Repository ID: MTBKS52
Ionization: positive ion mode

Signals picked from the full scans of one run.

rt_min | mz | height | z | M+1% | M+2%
15.81 | 546.510 | 2.8e1 | - | - | -
15.81 | 569.588 | 2.6e1 | - | - | -
15.81 | 523.511 | 2.4e1 | - | - | -
15.81 | 138.985 | 1.9e1 | - | - | -
15.82 | 551.546 | 3.3e1 | - | - | -
15.82 | 607.610 | 3.2e1 | - | - | -
15.82 | 614.566 | 3.0e1 | - | - | -
15.82 | 655.634 | 1.9e1 | - | - | -
15.82 | 507.483 | 1.3e1 | - | - | -
15.83 | 664.677 | 3.2e1 | - | - | -
15.83 | 623.637 | 2.7e1 | - | - | -
15.83 | 597.627 | 2.1e1 | - | - | -
15.83 | 136.026 | 1.2e1 | - | - | -
15.83 | 113.968 | 1.1e1 | - | - | -
15.83 | 717.717 | 1.0e1 | - | - | -
15.84 | 143.968 | 5.9e1 | - | - | -
15.84 | 592.591 | 5.8e1 | - | - | -
15.84 | 579.570 | 3.5e1 | - | - | -
15.84 | 660.642 | 3.2e1 | - | - | -
15.84 | 100.014 | 2.9e1 | - | - | -
15.84 | 704.691 | 2.2e1 | - | - | -
15.84 | 549.522 | 2.0e1 | - | - | -
15.84 | 698.662 | 1.7e1 | - | - | -
15.84 | 716.214 | 1.1e1 | - | - | -
15.84 | 436.370 | 1.0e1 | - | - | -
15.84 | 711.646 | 9.1e0 | - | - | -
15.85 | 618.607 | 4.7e1 | - | - | -
15.85 | 182.970 | 4.5e1 | - | - | -
15.85 | 680.712 | 2.1e1 | - | - | -
15.85 | 101.512 | 1.7e1 | - | - | -
15.85 | 561.510 | 1.5e1 | - | - | -
15.85 | 671.639 | 1.3e1 | - | - | -
15.86 | 636.646 | 4.3e1 | - | - | -
15.86 | 602.578 | 4.2e1 | - | - | -
15.86 | 510.507 | 3.6e1 | - | - | -
15.86 | 536.527 | 4.8e1 | - | - | -
15.86 | 662.661 | 3.9e1 | - | - | -
15.87 | 704.710 | 2.2e1 | - | - | -
15.88 | 580.587 | 5.8e1 | - | - | -
15.88 | 650.668 | 4.5e1 | 1 | 45 | -
15.88 | 588.558 | 4.1e1 | - | - | -
15.88 | 522.516 | 4.1e1 | - | - | -
15.88 | 616.598 | 4.0e1 | - | - | -
15.88 | 141.002 | 3.1e1 | - | - | -
15.88 | 284.916 | 2.2e1 | - | - | -
15.88 | 575.530 | 1.9e1 | - | - | -
15.88 | 541.566 | 1.9e1 | - | - | -
15.88 | 673.632 | 1.6e1 | - | - | -
15.88 | 339.188 | 1.5e1 | - | - | -
15.88 | 486.517 | 1.4e1 | - | - | -
15.88 | 149.032 | 1.3e1 | - | - | -
15.89 | 524.522 | 4.4e1 | 1 | 56 | -
15.89 | 607.617 | 3.3e1 | - | - | -
15.89 | 647.633 | 2.5e1 | - | - | -
15.89 | 518.491 | 2.1e1 | - | - | -
15.89 | 561.530 | 2.0e1 | - | - | -
15.89 | 339.354 | 2.0e1 | - | - | -
15.89 | 138.977 | 1.4e1 | - | - | -
15.89 | 509.471 | 1.4e1 | - | - | -
15.90 | 101.014 | 1.7e1 | - | - | -
15.90 | 136.026 | 1.5e1 | - | - | -
15.90 | 573.544 | 1.4e1 | - | - | -
15.91 | 540.553 | 4.9e1 | - | - | -
15.91 | 630.597 | 4.4e1 | - | - | -
15.91 | 624.643 | 3.8e1 | - | - | -
15.91 | 223.994 | 3.5e1 | - | - | -
15.91 | 621.609 | 2.7e1 | - | - | -
15.91 | 590.574 | 5.0e1 | - | - | -
15.91 | 596.618 | 4.4e1 | - | - | -
15.91 | 605.582 | 3.4e1 | - | - | -
15.91 | 688.670 | 2.5e1 | - | - | -
15.92 | 550.547 | 5.6e1 | - | - | -
15.92 | 538.539 | 5.5e1 | 1 | 50 | -
15.92 | 243.894 | 5.0e1 | - | - | -
15.92 | 638.659 | 3.7e1 | - | - | -
15.92 | 555.579 | 3.2e1 | - | - | -
15.92 | 103.961 | 2.7e1 | - | - | -
15.92 | 619.592 | 2.7e1 | - | - | -
15.92 | 570.584 | 2.0e1 | - | - | -
15.92 | 384.350 | 1.3e1 | - | - | -
15.92 | 115.966 | 1.2e1 | - | - | -
15.93 | 565.557 | 3.5e1 | - | - | -
15.93 | 614.565 | 3.0e1 | - | - | -
15.93 | 520.498 | 2.5e1 | - | - | -
15.93 | 663.661 | 2.4e1 | - | - | -
15.93 | 716.705 | 1.9e1 | - | - | -
15.93 | 215.133 | 1.1e1 | - | - | -
15.94 | 554.566 | 6.1e1 | - | - | -
15.94 | 650.660 | 4.3e1 | - | - | -
15.94 | 591.577 | 3.3e1 | - | - | -
15.94 | 284.921 | 2.3e1 | - | - | -
15.94 | 714.700 | 1.8e1 | - | - | -
15.95 | 604.593 | 5.5e1 | - | - | -
15.95 | 634.631 | 4.9e1 | - | - | -
15.95 | 562.536 | 4.6e1 | - | - | -
15.95 | 593.585 | 4.1e1 | - | - | -
15.95 | 648.661 | 3.7e1 | - | - | -
15.95 | 672.663 | 3.0e1 | - | - | -
15.95 | 586.551 | 2.5e1 | - | - | -
15.95 | 670.637 | 2.1e1 | - | - | -
15.95 | 570.481 | 2.1e1 | - | - | -
15.95 | 182.194 | 1.7e1 | - | - | -
15.96 | 636.649 | 5.2e1 | 1 | 45 | -
15.96 | 406.348 | 2.5e1 | - | - | -
15.96 | 102.094 | 1.4e1 | - | - | -
15.97 | 568.590 | 6.1e1 | - | - | -
15.97 | 594.608 | 6.1e1 | - | - | -
15.97 | 622.633 | 5.0e1 | - | - | -
15.97 | 575.547 | 2.6e1 | - | - | -
15.97 | 586.536 | 2.0e1 | - | - | -
15.97 | 101.509 | 1.2e1 | - | - | -
15.97 | 606.603 | 6.0e1 | - | - | -
15.97 | 564.564 | 5.4e1 | - | - | -
15.97 | 582.614 | 4.5e1 | - | - | -
15.97 | 581.597 | 3.5e1 | - | - | -
15.97 | 595.623 | 2.6e1 | - | - | -
15.97 | 145.959 | 1.6e1 | - | - | -
15.97 | 519.481 | 1.4e1 | - | - | -
15.97 | 101.010 | 1.3e1 | - | - | -
15.98 | 678.704 | 3.0e1 | - | - | -
15.98 | 609.613 | 2.9e1 | - | - | -
15.98 | 520.491 | 2.5e1 | - | - | -
15.98 | 521.494 | 1.9e1 | - | - | -
15.98 | 626.565 | 1.6e1 | - | - | -
15.98 | 486.510 | 1.5e1 | - | - | -
15.99 | 548.522 | 4.2e1 | - | - | -
15.99 | 645.632 | 2.1e1 | - | - | -
15.99 | 547.509 | 2.0e1 | - | - | -
15.99 | 598.631 | 1.8e1 | - | - | -
15.99 | 110.022 | 1.6e1 | - | - | -
15.99 | 115.972 | 1.5e1 | - | - | -
15.99 | 730.738 | 1.4e1 | - | - | -
16.00 | 647.618 | 2.8e1 | - | - | -
16.00 | 567.567 | 2.8e1 | - | - | -
16.01 | 332.302 | 5.2e1 | - | - | -
16.01 | 575.535 | 2.4e1 | - | - | -
16.01 | 686.662 | 2.2e1 | - | - | -
16.02 | 492.281 | 2.7e1 | - | - | -
16.02 | 684.656 | 2.5e1 | - | - | -
16.02 | 665.679 | 2.4e1 | - | - | -
16.02 | 535.508 | 2.1e1 | - | - | -
16.02 | 149.027 | 2.0e1 | - | - | -
16.02 | 184.990 | 5.2e1 | - | - | -
16.02 | 140.998 | 3.6e1 | - | - | -
16.02 | 623.634 | 3.1e1 | - | - | -
16.02 | 716.692 | 1.5e1 | - | - | -
16.02 | 470.476 | 1.4e1 | - | - | -
16.03 | 275.279 | 5.0e1 | - | - | -
16.03 | 610.631 | 4.9e1 | - | - | -
16.03 | 602.572 | 3.8e1 | - | - | -
16.03 | 662.669 | 3.7e1 | - | - | -
16.03 | 597.628 | 1.8e1 | - | - | -
16.03 | 183.146 | 1.6e1 | - | - | -
16.03 | 710.686 | 1.4e1 | - | - | -
16.04 | 666.681 | 3.1e1 | - | - | -
16.04 | 586.553 | 2.6e1 | - | - | -
16.04 | 149.033 | 1.4e1 | - | - | -
16.05 | 582.603 | 5.1e1 | - | - | -
16.05 | 243.893 | 3.6e1 | - | - | -
16.05 | 595.601 | 3.0e1 | - | - | -
16.05 | 658.635 | 3.0e1 | - | - | -
16.05 | 633.624 | 2.8e1 | - | - | -
16.05 | 600.573 | 2.6e1 | - | - | -
16.05 | 498.502 | 2.6e1 | - | - | -
16.05 | 482.478 | 1.8e1 | - | - | -
16.05 | 391.300 | 1.3e1 | - | - | -
16.05 | 449.374 | 1.2e1 | - | - | -
16.06 | 141.963 | 2.5e1 | - | - | -
16.06 | 715.214 | 2.4e1 | - | - | -
16.06 | 589.562 | 2.2e1 | - | - | -
16.06 | 484.480 | 2.2e1 | - | - | -
16.06 | 509.499 | 1.6e1 | - | - | -
16.06 | 715.697 | 1.2e1 | - | - | -
16.07 | 618.599 | 5.0e1 | - | - | -
16.07 | 562.546 | 4.2e1 | - | - | -
16.07 | 565.558 | 4.1e1 | - | - | -
16.07 | 623.646 | 3.0e1 | - | - | -
16.07 | 672.654 | 2.5e1 | - | - | -
16.08 | 576.556 | 5.2e1 | - | - | -
16.08 | 534.509 | 3.2e1 | - | - | -
16.08 | 383.325 | 3.0e1 | - | - | -
16.08 | 659.640 | 2.4e1 | - | - | -
16.08 | 570.593 | 2.4e1 | - | - | -
16.08 | 563.539 | 2.1e1 | - | - | -
16.08 | 528.548 | 2.0e1 | - | - | -
16.08 | 716.233 | 1.3e1 | - | - | -
16.08 | 928.262 | 1.2e1 | - | - | -
16.08 | 630.600 | 4.1e1 | - | - | -
16.08 | 593.593 | 3.6e1 | - | - | -
16.08 | 569.589 | 2.9e1 | - | - | -
16.08 | 551.545 | 2.7e1 | - | - | -
16.08 | 690.673 | 2.6e1 | - | - | -
16.08 | 635.643 | 2.5e1 | - | - | -
16.08 | 556.587 | 2.3e1 | - | - | -
16.08 | 625.676 | 2.0e1 | - | - | -
16.08 | 598.534 | 1.9e1 | - | - | -
16.08 | 100.017 | 1.8e1 | - | - | -
16.09 | 533.485 | 2.3e1 | - | - | -
16.09 | 229.144 | 1.4e1 | - | - | -
16.10 | 610.635 | 3.9e1 | - | - | -
16.10 | 406.346 | 3.4e1 | - | - | -
16.10 | 678.705 | 2.8e1 | - | - | -
16.11 | 538.549 | 5.5e1 | - | - | -
16.11 | 622.629 | 4.8e1 | - | - | -
16.11 | 588.558 | 4.4e1 | - | - | -
16.11 | 182.970 | 3.9e1 | - | - | -
16.11 | 526.541 | 3.2e1 | - | - | -
16.11 | 553.571 | 2.6e1 | - | - | -
16.11 | 496.487 | 2.4e1 | - | - | -
16.11 | 700.670 | 2.3e1 | - | - | -
16.11 | 513.512 | 1.0e1 | - | - | -
16.12 | 620.619 | 5.7e1 | - | - | -
16.12 | 538.540 | 5.5e1 | - | - | -
16.12 | 634.627 | 5.5e1 | - | - | -
16.12 | 664.675 | 4.2e1 | - | - | -
16.12 | 660.651 | 3.9e1 | 1 | 62 | -
16.12 | 273.176 | 2.7e1 | - | - | -
16.12 | 569.603 | 2.4e1 | - | - | -
16.12 | 537.526 | 2.1e1 | - | - | -
16.12 | 686.642 | 1.8e1 | - | - | -
16.13 | 581.587 | 3.8e1 | - | - | -
16.13 | 522.503 | 3.6e1 | - | - | -
16.13 | 631.594 | 2.5e1 | - | - | -
16.13 | 142.997 | 1.6e1 | - | - | -
16.13 | 504.462 | 1.1e1 | - | - | -
16.13 | 616.594 | 3.6e1 | - | - | -
16.13 | 579.575 | 3.5e1 | - | - | -
16.13 | 607.608 | 3.3e1 | - | - | -
16.13 | 113.018 | 2.1e1 | - | - | -
16.14 | 671.657 | 2.5e1 | - | - | -
16.14 | 182.199 | 2.2e1 | - | - | -
16.14 | 561.522 | 2.1e1 | - | - | -
16.14 | 149.026 | 1.1e1 | - | - | -
16.14 | 726.711 | 1.0e1 | - | - | -
16.15 | 524.531 | 4.5e1 | - | - | -
16.15 | 662.672 | 3.5e1 | - | - | -
16.15 | 544.485 | 1.9e1 | - | - | -
16.15 | 284.923 | 1.9e1 | - | - | -
16.15 | 110.021 | 1.8e1 | - | - | -
16.15 | 531.476 | 1.3e1 | - | - | -
16.16 | 580.588 | 6.0e1 | - | - | -
16.16 | 596.620 | 4.5e1 | - | - | -
16.16 | 301.301 | 4.3e1 | - | - | -
16.16 | 690.688 | 2.9e1 | - | - | -
16.16 | 238.230 | 1.8e1 | - | - | -
16.16 | 687.654 | 1.7e1 | - | - | -
16.16 | 685.647 | 1.0e1 | - | - | -
16.17 | 250.186 | 5.0e1 | - | - | -
16.17 | 510.506 | 3.8e1 | 1 | 50 | -
16.17 | 672.636 | 3.5e1 | 1 | 66 | -
16.17 | 522.512 | 3.4e1 | - | - | -
16.17 | 145.965 | 1.9e1 | - | - | -
16.18 | 568.583 | 6.0e1 | - | - | -
16.18 | 632.626 | 5.2e1 | - | - | -
16.18 | 638.650 | 3.6e1 | - | - | -
16.18 | 591.574 | 3.3e1 | - | - | -
16.18 | 526.547 | 3.2e1 | - | - | -
16.18 | 240.237 | 2.6e1 | - | - | -
16.18 | 112.522 | 2.1e1 | - | - | -
16.18 | 496.482 | 2.1e1 | - | - | -
16.18 | 597.609 | 1.9e1 | - | - | -
16.18 | 492.458 | 1.4e1 | - | - | -
16.18 | 466.433 | 1.1e1 | - | - | -
16.18 | 105.960 | 9.9e0 | - | - | -
16.18 | 124.093 | 9.0e0 | - | - | -
16.19 | 592.593 | 6.1e1 | - | - | -
16.19 | 406.333 | 2.2e1 | - | - | -
16.19 | 102.079 | 9.8e0 | - | - | -
16.19 | 567.571 | 3.7e1 | - | - | -
16.19 | 609.617 | 3.6e1 | - | - | -
16.19 | 542.559 | 1.8e1 | - | - | -
16.19 | 599.539 | 1.6e1 | - | - | -
16.19 | 545.482 | 1.2e1 | - | - | -
16.20 | 605.587 | 4.1e1 | - | - | -
16.20 | 607.598 | 3.4e1 | - | - | -
16.20 | 674.671 | 2.6e1 | - | - | -
16.21 | 595.598 | 3.1e1 | - | - | -
16.21 | 141.001 | 2.9e1 | - | - | -
16.21 | 569.588 | 2.2e1 | - | - | -
16.21 | 714.687 | 2.0e1 | - | - | -
16.21 | 186.991 | 1.9e1 | - | - | -
16.21 | 526.428 | 9.8e0 | - | - | -
16.22 | 576.556 | 4.8e1 | - | - | -
16.22 | 648.650 | 4.4e1 | - | - | -
16.22 | 146.988 | 3.7e1 | - | - | -
16.22 | 583.615 | 3.4e1 | - | - | -
16.22 | 621.613 | 3.2e1 | - | - | -
16.22 | 624.662 | 2.9e1 | - | - | -
16.22 | 706.721 | 2.2e1 | - | - | -
16.22 | 598.635 | 2.2e1 | - | - | -
16.22 | 532.494 | 2.1e1 | - | - | -
16.23 | 632.616 | 4.9e1 | - | - | -
16.23 | 582.596 | 4.4e1 | - | - | -
16.23 | 512.529 | 3.0e1 | - | - | -
16.23 | 690.697 | 2.9e1 | 1 | 55 | -
16.23 | 617.582 | 2.5e1 | - | - | -
16.23 | 549.521 | 2.4e1 | - | - | -
16.23 | 518.455 | 1.7e1 | - | - | -
16.24 | 568.577 | 5.3e1 | - | - | -
16.24 | 548.518 | 3.5e1 | - | - | -
16.24 | 586.540 | 2.5e1 | - | - | -
16.24 | 661.652 | 2.4e1 | - | - | -
16.24 | 505.466 | 1.0e1 | - | - | -
16.24 | 604.599 | 5.8e1 | - | - | -
16.24 | 634.644 | 5.2e1 | - | - | -
16.24 | 638.676 | 3.6e1 | - | - | -
16.24 | 635.157 | 3.1e1 | - | - | -
16.24 | 102.133 | 3.0e1 | - | - | -
16.24 | 556.582 | 2.7e1 | - | - | -
16.24 | 243.896 | 2.5e1 | - | - | -
16.24 | 484.484 | 1.7e1 | - | - | -
16.25 | 634.163 | 3.5e1 | - | - | -
16.25 | 654.609 | 2.2e1 | - | - | -
16.25 | 528.544 | 1.6e1 | - | - | -
16.25 | 928.267 | 1.4e1 | - | - | -
16.26 | 594.601 | 5.8e1 | - | - | -
16.26 | 650.663 | 4.2e1 | - | - | -
16.26 | 143.963 | 3.2e1 | - | - | -
16.26 | 702.703 | 2.3e1 | - | - | -
16.26 | 100.016 | 1.3e1 | - | - | -
16.27 | 616.584 | 3.6e1 | - | - | -
16.27 | 512.518 | 2.8e1 | - | - | -
16.27 | 698.671 | 2.1e1 | - | - | -
16.27 | 217.106 | 2.0e1 | - | - | -
16.28 | 608.619 | 5.9e1 | - | - | -
16.28 | 578.578 | 5.6e1 | - | - | -
16.28 | 602.572 | 4.2e1 | - | - | -
16.28 | 570.601 | 2.4e1 | - | - | -
16.28 | 927.266 | 2.1e1 | - | - | -
16.28 | 449.385 | 9.3e0 | - | - | -
16.28 | 746.764 | 9.1e0 | - | - | -
16.28 | 708.774 | 8.8e0 | - | - | -
16.29 | 578.569 | 5.2e1 | - | - | -
16.29 | 678.686 | 3.0e1 | - | - | -
16.29 | 653.683 | 1.7e1 | - | - | -
16.29 | 413.273 | 1.7e1 | - | - | -
16.30 | 596.620 | 4.2e1 | - | - | -
16.30 | 676.679 | 3.8e1 | - | - | -
16.30 | 649.649 | 3.3e1 | - | - | -
16.30 | 644.620 | 3.2e1 | - | - | -
16.30 | 184.996 | 2.9e1 | - | - | -
16.30 | 563.540 | 2.9e1 | - | - | -
16.30 | 700.689 | 2.4e1 | - | - | -
16.30 | 102.094 | 2.3e1 | - | - | -
16.30 | 484.500 | 1.7e1 | - | - | -
16.30 | 509.489 | 1.5e1 | - | - | -
16.30 | 228.205 | 1.1e1 | - | - | -
16.30 | 337.343 | 5.0e1 | - | - | -
16.30 | 628.591 | 3.0e1 | - | - | -
16.30 | 551.538 | 2.8e1 | - | - | -
16.30 | 182.197 | 2.6e1 | - | - | -
16.30 | 589.552 | 2.6e1 | - | - | -
16.30 | 224.004 | 1.5e1 | - | - | -
16.30 | 113.020 | 1.1e1 | - | - | -
16.31 | 524.531 | 4.3e1 | - | - | -
16.31 | 466.432 | 1.1e1 | - | - | -
16.32 | 604.586 | 4.9e1 | - | - | -
16.32 | 590.571 | 4.7e1 | - | - | -
16.32 | 662.659 | 4.4e1 | - | - | -
16.32 | 603.572 | 2.7e1 | - | - | -
16.32 | 570.486 | 2.3e1 | - | - | -
16.32 | 696.667 | 2.0e1 | - | - | -
16.32 | 716.700 | 1.8e1 | - | - | -
16.32 | 112.521 | 1.3e1 | - | - | -
16.32 | 251.193 | 1.0e1 | - | - | -
16.33 | 658.630 | 3.5e1 | - | - | -
16.33 | 526.540 | 3.2e1 | - | - | -
16.33 | 623.635 | 3.1e1 | - | - | -
16.33 | 605.576 | 2.9e1 | - | - | -
16.34 | 610.634 | 3.9e1 | - | - | -
16.34 | 630.599 | 3.5e1 | - | - | -
16.34 | 603.560 | 3.0e1 | - | - | -
16.34 | 539.538 | 2.7e1 | - | - | -
16.34 | 673.661 | 1.6e1 | - | - | -
16.34 | 517.467 | 1.1e1 | - | - | -
16.35 | 562.546 | 4.4e1 | - | - | -
16.35 | 581.585 | 3.4e1 | - | - | -
16.35 | 609.622 | 3.4e1 | - | - | -
16.35 | 666.696 | 2.7e1 | - | - | -
16.35 | 631.601 | 2.5e1 | - | - | -
16.35 | 508.492 | 2.2e1 | - | - | -
16.35 | 683.646 | 1.2e1 | - | - | -
16.35 | 497.493 | 1.1e1 | - | - | -
16.35 | 636.644 | 4.2e1 | - | - | -
16.35 | 550.538 | 4.1e1 | - | - | -
16.35 | 524.520 | 3.5e1 | - | - | -
16.35 | 574.541 | 3.5e1 | - | - | -
16.35 | 103.961 | 3.0e1 | - | - | -
16.35 | 391.297 | 1.7e1 | - | - | -
16.35 | 571.486 | 1.6e1 | - | - | -
16.35 | 310.322 | 1.4e1 | - | - | -
16.36 | 624.645 | 3.8e1 | - | - | -
16.36 | 644.608 | 3.1e1 | - | - | -
16.36 | 927.260 | 2.3e1 | - | - | -
16.37 | 100.513 | 3.2e1 | - | - | -
16.37 | 657.612 | 2.8e1 | - | - | -
16.37 | 585.528 | 1.4e1 | - | - | -
16.37 | 284.307 | 1.1e1 | - | - | -
16.38 | 634.640 | 4.4e1 | - | - | -
16.38 | 664.669 | 3.4e1 | - | - | -
